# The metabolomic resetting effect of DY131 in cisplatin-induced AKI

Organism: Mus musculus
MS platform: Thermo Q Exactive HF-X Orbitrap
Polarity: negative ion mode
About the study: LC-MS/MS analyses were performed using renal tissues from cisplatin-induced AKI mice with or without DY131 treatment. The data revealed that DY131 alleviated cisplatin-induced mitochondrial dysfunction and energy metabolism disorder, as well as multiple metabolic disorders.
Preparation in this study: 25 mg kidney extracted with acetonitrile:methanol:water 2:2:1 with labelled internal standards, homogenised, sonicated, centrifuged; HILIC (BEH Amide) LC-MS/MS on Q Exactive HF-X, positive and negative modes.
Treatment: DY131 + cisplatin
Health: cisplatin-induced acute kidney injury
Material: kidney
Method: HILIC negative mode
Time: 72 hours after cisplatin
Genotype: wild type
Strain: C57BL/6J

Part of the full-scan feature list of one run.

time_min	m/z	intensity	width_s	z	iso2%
1.02	121.039	3.5e6	5	1	-
1.02	773.531	2.6e6	4	1	27
1.02	772.528	1.3e6	9	-	-
1.02	771.515	9.7e5	4	-	-
1.02	222.080	8.2e5	5	1	-
1.02	770.509	6.5e5	6	-	-
1.02	181.061	5.3e5	5	-	-
1.02	295.227	5.2e5	4	-	-
1.02	269.212	3.0e5	4	-	-
1.02	244.137	2.8e5	7	-	-
1.04	747.519	8.0e6	5	1	14
1.04	145.013	1.6e6	6	-	-
1.04	745.500	1.2e6	5	-	-
1.04	746.512	1.0e6	9	-	-
1.04	309.170	2.8e5	5	-	-
1.05	242.049	1.7e6	9	-	-
1.05	876.609	4.1e5	17	1	26
1.05	178.053	4.0e5	7	-	-
1.05	271.227	2.9e5	4	-	-
1.05	325.274	2.8e5	7	-	-
1.07	210.007	1.0e6	5	1	-
1.07	115.002	6.6e5	9	-	-
1.07	209.066	4.4e5	5	-	-
1.07	892.608	2.7e5	15	-	-
1.08	721.502	2.8e5	7	-	-
1.10	850.594	1.8e6	20	1	19
1.10	864.573	1.8e6	21	1	-
1.10	868.605	4.5e5	21	1	-
1.14	243.044	4.9e5	14	-	-
1.16	207.050	4.9e5	6	-	-
1.17	208.064	5.4e5	13	-	-
1.19	125.034	7.7e5	4	-	-
1.20	101.023	3.3e5	7	-	-
1.22	244.046	1.1e6	7	1	-
1.22	115.075	1.1e6	7	-	-
1.23	117.018	1.5e6	12	-	-
1.23	189.003	7.2e5	12	-	-
1.23	299.258	3.5e5	12	1	-
1.23	161.008	3.1e5	12	-	-
1.25	206.048	3.1e5	13	-	-
1.27	122.975	9.1e6	55	1	4
1.27	109.039	1.5e6	18	1	-
1.27	147.029	5.3e5	6	-	-
1.27	111.008	5.3e5	19	-	-
1.27	114.935	4.2e5	25	-	-
1.27	236.059	2.6e5	11	-	-
1.28	287.007	1.4e6	5	1	-
1.28	171.102	6.8e5	9	1	-
1.28	88.003	5.1e5	61	-	-
1.33	368.991	2.3e6	9	1	91
1.33	372.985	6.7e5	9	-	-
1.36	196.010	3.7e5	10	-	-
1.37	111.019	1.0e8	6	1	-
1.37	238.075	5.1e5	12	1	-
1.37	916.581	3.4e5	5	1	29
1.37	420.997	3.2e5	5	-	-
1.37	422.994	3.1e5	5	-	-
1.37	902.603	3.0e5	5	1	-
1.45	163.017	3.4e5	9	-	-
1.49	141.016	4.0e5	5	-	-
1.51	194.049	6.2e5	12	-	-
1.54	142.013	4.7e5	9	-	-
1.55	356.103	3.6e5	10	-	-
1.57	134.046	2.5e6	11	1	-
1.57	248.078	3.6e5	9	-	-
1.60	241.082	1.2e6	8	1	-
1.60	301.103	3.5e5	8	-	-
1.61	171.102	1.1e6	5	1	-
1.61	281.248	8.5e5	7	1	-
1.61	748.526	8.4e5	10	1	-
1.61	770.514	6.4e5	9	1	-
1.61	131.993	3.6e5	35	-	-
1.63	764.523	2.6e6	10	1	-
1.63	555.273	2.2e6	38	1	7
1.63	206.012	1.6e6	14	-	-
1.63	722.512	1.5e6	10	1	22
1.63	738.508	1.4e6	10	1	29
1.63	772.528	1.3e6	9	1	-
1.63	255.232	1.2e6	8	1	-
1.63	762.507	1.2e6	9	1	-
1.63	767.544	1.2e6	10	-	-
1.63	233.029	1.2e6	8	1	-
1.63	279.232	1.1e6	7	1	-
1.63	327.232	5.3e5	7	1	-
1.63	750.541	4.5e5	10	1	-
1.63	283.264	4.3e5	8	1	-
1.63	190.053	4.3e5	32	-	-
1.63	303.232	2.9e5	7	1	-
1.63	112.022	2.8e5	5	-	-
1.64	129.018	3.4e6	10	1	-
1.64	142.997	1.6e6	9	-	-
1.64	173.008	1.6e6	10	1	-
1.64	99.007	1.1e6	14	-	-
1.64	175.984	9.1e5	52	-	-
1.64	145.013	7.8e5	10	-	-
1.64	177.039	6.5e5	20	-	-
1.64	175.024	4.1e5	7	-	-
1.64	128.034	3.2e5	14	-	-
1.64	149.044	2.6e5	19	-	-
1.66	135.970	2.1e6	107	-	-
1.66	113.023	1.7e6	25	-	-
1.66	87.007	1.3e6	23	-	-
1.66	101.023	8.0e5	14	-	-
1.66	131.034	5.2e5	17	-	-
1.66	85.028	5.1e5	19	-	-
1.67	766.538	2.4e6	10	-	-
1.67	746.512	1.3e6	10	1	-
1.67	788.521	1.3e6	10	1	-
1.67	786.508	4.3e5	10	-	-
1.67	509.289	3.8e5	42	-	-
1.70	151.060	6.1e5	8	-	-
1.72	103.002	1.8e6	11	-	-
1.73	157.086	1.3e6	6	1	-
1.73	75.007	5.2e5	13	-	-
1.90	227.067	1.2e6	8	1	-
1.90	287.088	3.8e5	8	1	-
1.96	133.049	2.6e5	21	-	-
1.99	205.028	3.1e6	42	1	5
2.08	507.271	5.6e5	47	1	-
2.08	841.579	4.5e5	96	-	-
2.08	180.033	2.9e5	11	-	-
2.09	239.016	1.2e6	10	1	12
2.09	121.028	8.8e5	16	-	-
2.11	94.980	3.4e6	9	-	-
2.15	842.589	5.6e5	49	1	-
2.18	208.027	1.9e6	10	1	5
2.20	124.006	3.7e5	11	-	-
2.20	112.014	2.6e5	14	-	-
2.21	140.009	7.8e5	9	-	-
2.23	183.015	3.2e5	14	-	-
2.23	97.003	2.8e5	10	-	-
2.23	149.044	2.8e5	8	-	-
2.26	137.985	3.6e6	16	-	-
2.29	190.035	9.9e5	39	-	-
2.29	188.019	2.7e5	22	-	-
2.32	87.007	1.3e7	15	1	-
2.34	204.069	2.7e5	20	-	-
2.35	102.018	7.8e5	39	-	-
2.37	131.070	2.7e6	17	1	-
2.38	819.591	3.6e5	32	-	-
2.40	816.577	1.7e6	35	1	-
2.40	177.039	6.4e5	21	-	-
2.40	147.029	3.0e5	45	-	-
2.44	210.043	1.4e6	10	1	5
2.44	159.029	3.5e5	29	-	-
2.47	818.591	7.7e5	35	-	-
2.49	792.577	7.5e5	22	1	14
2.56	141.016	8.4e5	55	-	-
2.56	180.999	4.6e5	48	-	-
2.59	185.021	3.5e5	10	-	-
2.61	119.034	1.4e6	83	-	-
2.61	300.039	1.3e6	12	1	5
2.61	154.025	4.7e5	6	-	-
2.62	197.031	1.5e7	7	1	1
2.62	149.044	4.6e6	10	1	-
2.62	209.066	3.0e6	10	1	-
2.62	113.023	1.1e6	11	-	-
2.62	131.034	9.9e5	7	-	-
2.62	165.004	6.1e5	7	-	-
2.64	89.023	1.8e6	13	1	-
2.65	79.956	7.3e5	7	-	-
2.67	124.990	5.8e7	7	1	5
2.67	94.980	2.2e6	7	-	-
2.67	106.980	4.9e5	7	-	-
2.70	874.596	9.6e5	6	1	-
2.71	555.273	8.4e6	8	1	7
2.71	912.576	3.3e5	5	1	-
2.73	772.528	4.0e6	5	1	27
2.74	876.609	1.5e6	7	1	23
2.74	770.513	1.4e6	7	1	-
2.74	531.271	4.6e5	11	-	-
2.74	848.581	3.4e5	8	1	-
2.76	748.525	1.8e6	6	1	-
2.76	750.541	9.6e5	6	1	-
2.76	890.588	5.9e5	6	1	-
2.76	824.582	4.2e5	7	1	-
2.77	117.055	1.7e7	13	1	-
2.77	746.512	3.6e6	4	1	-
2.77	892.608	9.1e5	6	1	24
2.77	888.577	4.9e5	7	1	-
2.79	850.594	5.6e6	5	1	19
2.79	722.512	4.1e6	4	1	-
2.79	868.605	1.5e6	4	1	-
2.79	509.289	1.4e6	10	1	-
2.80	864.573	6.0e6	4	1	29
2.82	840.577	3.6e6	6	1	-
2.82	788.521	2.8e6	4	1	-
2.82	826.594	5.9e5	6	1	-
2.83	764.523	6.9e6	5	1	-
2.83	766.540	6.7e6	5	1	12
2.83	786.507	8.6e5	5	1	-
2.83	724.525	6.0e5	8	1	-
2.83	206.049	5.1e5	9	-	-
2.85	762.507	3.4e6	5	1	-
2.85	842.589	2.5e6	5	1	-
2.85	507.271	2.3e6	10	1	-
2.86	738.508	5.8e6	4	1	26
2.86	844.608	2.2e6	4	1	20
2.86	700.527	3.0e5	6	-	-
2.86	698.511	2.8e5	5	1	-
2.88	736.493	5.8e5	4	-	-
2.88	802.594	5.5e5	7	-	-
2.89	816.577	8.5e6	4	1	-
2.91	742.538	8.0e5	4	1	20
2.91	982.578	4.9e5	5	1	-
2.92	792.577	2.6e6	5	1	12
2.92	361.124	1.5e6	6	1	-
2.92	1000.620	6.1e5	6	1	-
2.92	984.591	4.8e5	4	1	-
2.94	714.506	9.2e5	4	1	21
2.94	976.622	7.6e5	5	1	-
2.94	958.576	4.8e5	4	1	-
2.94	331.077	4.3e5	7	-	-
2.94	242.021	3.3e5	7	-	-
2.94	417.078	2.7e5	5	-	-
2.94	108.044	2.6e5	7	-	-
2.95	243.061	1.3e8	7	1	1
2.95	487.130	1.4e7	4	1	4
2.95	110.024	1.0e7	7	-	-
2.95	303.083	9.4e6	7	1	-
2.95	111.019	7.2e6	8	1	-
2.95	200.056	4.7e6	7	-	-
2.95	306.057	3.3e6	6	1	-
2.95	152.034	2.8e6	6	-	-
2.95	140.034	2.3e6	7	-	-
2.95	328.078	1.6e6	7	-	-
2.95	122.023	1.1e6	7	-	-
2.95	82.029	8.0e5	7	-	-
2.95	124.039	4.5e5	6	-	-
2.97	555.273	1.6e6	4	1	-
2.97	153.030	5.0e5	7	-	-
2.97	94.029	4.1e5	7	-	-
2.97	182.045	3.6e5	7	-	-
2.97	465.098	2.8e5	5	-	-
2.98	211.108	6.4e5	16	-	-
2.98	325.065	4.9e5	5	-	-
3.00	217.002	1.9e6	9	1	-
3.00	511.303	5.2e5	4	-	-
3.00	723.478	4.8e5	6	2	-
3.00	201.024	4.3e5	4	-	-
3.00	149.995	3.7e5	32	-	-
3.01	279.038	2.4e7	6	1	31
3.01	190.053	5.8e5	18	-	-
3.01	509.289	3.1e5	4	-	-
3.03	507.271	8.0e5	4	-	-
3.03	192.958	3.7e5	4	-	-
3.04	483.273	7.0e5	4	-	-
3.04	768.532	3.1e5	10	-	-
3.07	337.123	9.3e5	4	-	-
3.07	228.993	5.9e5	5	-	-
3.07	178.017	4.8e5	12	-	-
3.09	326.111	6.8e5	7	-	-
3.09	112.050	4.9e5	7	-	-
3.09	244.931	2.9e5	4	-	-
3.09	402.127	2.9e5	4	-	-
3.10	135.030	2.4e8	7	1	-
3.10	171.007	2.3e7	6	1	32
3.10	92.024	6.8e6	6	-	-
3.10	226.996	2.8e6	15	-	-
3.10	226.012	1.0e6	12	-	-
3.10	266.089	3.8e5	8	-	-
3.10	259.022	2.9e5	11	-	-
3.12	302.066	5.8e7	6	1	35
3.12	166.017	4.9e6	12	1	5
3.12	162.022	5.2e5	11	-	-
3.12	270.170	4.0e5	4	-	-
3.12	329.085	3.6e5	7	-	-
3.13	152.001	8.3e6	9	1	5
3.13	208.985	6.1e5	14	-	-
3.13	130.888	4.0e5	9	-	-
3.13	96.921	2.6e5	10	-	-
3.15	134.046	8.2e6	23	-	-
3.15	229.047	3.5e6	5	-	-
3.15	213.016	2.8e6	12	-	-
3.15	92.927	1.7e6	13	-	-
3.15	231.045	1.3e6	5	-	-
3.15	142.997	1.2e6	15	-	-
3.15	94.924	1.1e6	12	-	-
3.15	215.013	1.0e6	11	-	-
3.15	170.023	7.8e5	13	-	-
3.15	108.901	5.5e5	12	-	-
3.15	272.186	4.6e5	5	-	-
3.15	198.016	2.9e5	7	-	-
3.16	144.869	1.2e6	12	-	-
3.16	146.866	1.1e6	11	-	-
3.16	148.862	4.3e5	12	-	-
3.16	110.898	4.2e5	12	-	-
3.16	128.891	4.1e5	9	-	-
3.16	103.002	3.3e5	11	-	-
3.18	361.202	4.5e5	5	-	-
3.18	197.092	2.7e5	10	-	-
3.19	140.975	4.9e5	4	-	-
3.21	87.971	2.8e5	5	-	-
3.21	193.978	2.8e5	5	-	-
3.22	173.985	1.5e6	4	-	-
3.22	129.996	5.8e5	11	-	-
3.22	321.094	2.7e5	6	-	-
3.24	221.029	1.9e6	4	-	-
3.24	222.026	9.6e5	4	-	-
3.24	186.112	9.1e5	5	-	-
3.24	228.993	6.5e5	5	-	-
3.24	329.190	5.4e5	5	1	-
3.25	184.097	1.8e6	5	1	-
3.25	237.091	4.7e5	5	-	-
3.25	192.958	3.2e5	5	-	-
3.25	331.139	2.8e5	4	-	-
3.27	737.538	7.6e5	6	1	32
3.28	735.521	3.8e5	7	1	-
3.30	208.027	2.0e6	15	1	4
3.30	117.055	1.2e6	5	-	-
3.30	181.036	8.1e5	5	-	-
3.30	592.363	4.9e5	5	2	-
3.31	98.023	4.3e7	14	1	-
3.31	87.007	1.1e6	20	-	-
3.31	759.565	8.5e5	6	1	-
3.31	155.000	8.4e5	21	-	-
3.33	761.581	1.7e6	7	1	-
3.33	244.154	9.2e5	4	-	-
3.33	202.107	6.2e5	5	-	-
3.33	800.590	3.2e5	6	1	-
3.34	111.019	2.8e6	20	-	-
3.34	137.985	8.1e5	4	-	-
3.34	113.023	4.4e5	8	-	-
3.34	256.013	2.7e5	7	-	-
3.36	94.980	3.4e5	14	-	-
3.37	141.016	8.5e5	43	-	-
3.37	869.677	6.5e5	5	1	-
3.37	871.691	4.8e5	5	1	-
3.37	201.024	4.0e5	23	-	-
3.37	356.219	3.8e5	5	-	-
3.39	217.002	1.7e6	20	-	-
3.39	117.018	3.6e5	13	-	-
3.40	172.097	1.0e7	5	1	-
3.40	196.047	3.8e5	5	-	-
3.40	330.141	3.2e5	4	-	-
3.40	843.660	2.6e5	5	1	-
3.42	97.003	3.0e6	5	-	-
3.42	95.951	4.7e5	16	-	-
3.42	300.039	3.5e5	5	-	-
3.43	157.035	4.6e7	5	1	-
3.43	114.030	4.4e6	5	-	-
3.43	162.041	1.4e6	5	1	-
3.43	140.009	4.9e5	5	-	-
3.43	256.068	4.4e5	4	-	-
3.43	315.080	3.7e5	4	-	-
3.43	220.032	2.8e5	4	-	-
3.43	115.002	2.6e5	21	-	-
3.45	103.039	1.8e7	7	1	1
3.45	210.043	1.7e6	5	-	-
3.45	859.603	6.6e5	5	1	-
3.45	857.588	3.2e5	5	1	-
3.46	188.034	9.3e5	4	-	-
3.46	144.044	5.9e5	4	-	-
3.46	350.110	4.1e5	3	-	-
3.46	737.537	3.5e5	7	1	38
3.48	192.066	1.4e7	5	-	-
3.48	761.581	6.7e6	5	1	12
3.48	687.543	5.3e5	5	1	-
3.48	800.590	2.6e5	5	1	-
3.49	759.566	3.5e6	5	1	-
3.49	224.165	3.0e5	27	-	-
3.51	170.081	2.8e6	5	1	-
3.51	113.023	2.9e5	12	-	-
3.52	139.984	7.5e6	4	-	-
3.52	141.979	5.9e5	5	-	-
3.54	626.345	1.0e6	4	1	-
3.55	602.346	8.0e5	5	1	-
3.55	869.553	3.9e5	5	-	-
3.57	178.050	9.1e5	4	-	-
3.58	909.550	2.0e6	4	1	20
3.58	883.532	2.0e6	5	1	-
3.58	183.082	1.0e6	4	-	-
3.58	223.081	9.0e5	5	-	-
3.58	163.060	2.7e5	5	-	-
3.60	885.551	1.1e7	5	1	15
3.60	172.097	8.9e5	4	-	-
3.60	216.123	5.4e5	3	-	-
3.61	101.023	3.2e6	33	-	-
3.61	881.519	1.8e6	4	1	-
3.61	578.345	1.4e6	4	1	-
3.61	464.313	5.2e5	5	-	-
3.61	504.310	2.8e5	6	-	-
3.63	857.520	1.8e6	5	1	27
3.63	115.039	1.7e6	5	-	-
3.63	500.277	1.7e6	5	1	-
3.63	117.055	1.0e6	5	-	-
3.63	462.298	8.7e5	5	1	-
3.63	524.278	6.9e5	5	1	-
3.64	186.076	1.6e6	4	-	-
3.64	834.528	1.1e6	6	1	26
3.66	158.081	1.0e7	5	1	-
3.66	810.530	5.4e6	5	1	15
3.66	436.283	1.1e6	4	1	-
3.66	808.515	8.2e5	5	1	-
3.66	806.495	6.0e5	5	1	-
3.66	861.550	5.7e5	4	1	-
3.66	460.282	3.9e5	5	-	-
3.67	582.377	9.4e6	4	1	6
3.67	508.340	2.0e6	4	1	-
3.67	190.053	2.0e6	4	-	-
